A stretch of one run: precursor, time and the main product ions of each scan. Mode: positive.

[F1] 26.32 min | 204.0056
188.995   28
188.969   7
187.040   17
186.074   5
181.000   11
176.982   7
169.089   9
162.976   21
162.961   14
162.945   43
162.096   11
161.969   6
159.979   6
158.981   24
158.971   100
158.040   12
158.027   6
158.002   58
157.972   32
157.956   5
152.059   15
145.961   31
145.953   10
139.967   8
137.057   10
134.070   8
130.978   21
130.941   8
130.067   8
118.983   9
116.963   11
116.948   13
115.961   5
102.948   22
98.983   5
59.052   5

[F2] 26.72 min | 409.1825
409.186   4
391.363   2
351.170   1
327.214   1
321.132   1
204.088   27
172.950   1
172.115   100
156.135   2
116.054   20
59.992   2
57.072   3

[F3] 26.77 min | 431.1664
431.172   100
413.378   1
413.288   2
413.077   5
367.109   1
343.008   7
341.022   2
323.236   4
227.074   52
217.133   1
208.958   1
172.114   11
116.051   4
60.057   1

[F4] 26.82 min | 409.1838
409.178   2
280.030   2
204.086   28
172.114   100
156.144   1
116.052   17
59.991   1
57.073   3

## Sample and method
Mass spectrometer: TripleTOF 5600
Run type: medium control
Material: culture medium
Method: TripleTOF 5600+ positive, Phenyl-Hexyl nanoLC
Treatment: 5.13 M NaCl
Dataset: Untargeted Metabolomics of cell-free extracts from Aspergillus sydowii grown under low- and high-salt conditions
